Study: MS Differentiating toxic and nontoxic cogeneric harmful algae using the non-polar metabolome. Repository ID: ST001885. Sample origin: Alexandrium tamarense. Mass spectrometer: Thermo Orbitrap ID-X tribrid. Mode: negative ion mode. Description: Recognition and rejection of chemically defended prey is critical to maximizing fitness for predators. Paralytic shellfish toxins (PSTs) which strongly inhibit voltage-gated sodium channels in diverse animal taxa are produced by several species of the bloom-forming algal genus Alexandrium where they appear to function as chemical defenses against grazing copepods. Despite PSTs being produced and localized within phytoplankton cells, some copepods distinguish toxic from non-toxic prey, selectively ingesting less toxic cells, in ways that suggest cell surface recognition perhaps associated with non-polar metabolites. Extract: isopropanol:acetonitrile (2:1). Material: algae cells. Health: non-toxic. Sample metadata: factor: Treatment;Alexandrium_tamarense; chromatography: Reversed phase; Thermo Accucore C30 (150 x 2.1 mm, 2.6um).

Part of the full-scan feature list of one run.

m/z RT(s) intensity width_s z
1549.122 243 9.9e4 3 1
1025.254 244 3.0e5 4 -
839.514 244 2.4e5 4 1
1479.091 244 1.9e5 3 1
1712.188 244 1.7e5 3 1
159.975 244 1.6e5 28 -
724.480 244 1.5e5 6 1
1547.091 244 1.1e5 2 -
1666.170 244 9.7e4 3 1
1221.783 244 1.6e5 4 1
957.565 244 1.0e5 7 -
1003.583 245 1.4e5 5 1
1616.112 245 1.4e5 3 1
1622.190 245 1.2e5 6 -
561.419 245 1.2e5 4 1
1175.776 245 9.6e4 3 1
549.527 245 2.5e5 5 1
719.466 245 1.1e5 13 1
882.559 245 9.6e4 5 1
731.489 246 4.2e5 4 -
649.484 246 2.4e5 4 1
463.023 246 8.9e4 13 -
861.502 246 3.4e5 4 1
701.500 246 2.0e5 3 1
527.412 246 1.7e5 4 1
991.581 246 1.0e5 7 -
847.603 246 9.7e4 4 -
1048.504 246 8.5e4 3 1
971.503 247 4.8e5 4 1
912.582 247 2.0e5 5 -
750.496 247 1.8e5 4 -
1015.529 247 1.8e5 4 1
1041.545 247 1.5e5 8 1
675.465 247 8.6e4 4 -
935.554 248 2.7e5 6 1
495.454 248 2.4e5 5 1
845.467 248 2.3e5 6 1
732.493 248 2.1e5 5 -
721.460 248 1.3e5 4 -
768.535 248 1.2e5 6 -
722.464 248 1.0e5 4 -
929.490 248 9.6e4 4 -
368.999 248 8.7e4 19 -
597.017 248 8.4e4 32 -
821.542 248 3.8e5 4 -
774.500 248 2.1e5 4 -
892.539 248 1.1e5 2 -
816.564 248 1.0e5 3 -
619.019 248 9.1e4 6 -
992.584 248 8.6e4 7 -
523.002 248 8.0e4 7 -
947.554 249 1.2e5 11 -
1571.055 249 9.2e4 3 1
733.502 249 3.8e5 5 1
759.518 249 3.5e5 6 1
767.532 249 2.3e5 6 -
632.489 249 1.9e5 4 1
814.524 249 1.4e5 3 -
1460.049 249 1.1e5 3 1
276.992 249 9.2e4 10 -
401.005 249 8.4e4 11 -
936.515 250 3.8e5 4 1
812.509 250 3.2e5 5 1
893.545 250 1.7e5 4 1
776.532 250 1.7e5 4 -
636.476 250 1.7e5 6 1
1059.592 250 1.4e5 4 1
817.548 250 8.9e4 3 -
600.499 250 8.8e4 8 -
583.038 250 8.8e4 29 -
839.528 250 8.6e4 3 -
762.508 250 3.9e5 4 1
858.610 250 3.0e5 4 1
714.493 250 2.9e5 5 -
1600.079 250 2.0e5 3 1
760.483 251 2.1e5 6 1
856.511 251 1.2e5 5 -
715.496 252 1.3e5 6 -
764.567 252 1.2e5 2 1
501.036 252 1.0e5 12 -
365.004 252 8.3e4 11 -
870.610 253 3.0e5 4 1
583.414 253 1.3e5 4 -
906.556 253 1.0e5 4 -
212.911 253 9.8e4 20 -
451.002 253 9.7e4 18 -
849.585 253 9.0e4 5 1
351.008 253 8.8e4 21 -
838.569 253 4.1e5 5 1
800.545 253 3.0e5 4 1
769.468 253 9.5e4 5 -
861.560 254 2.6e5 6 1
764.568 254 1.6e5 3 1
946.549 254 1.3e5 4 -
924.552 254 1.1e5 4 1
645.450 254 1.1e5 10 -
792.561 254 1.0e5 3 1
870.592 254 9.1e4 4 -
961.611 254 8.3e4 4 -
688.477 254 2.6e5 4 1
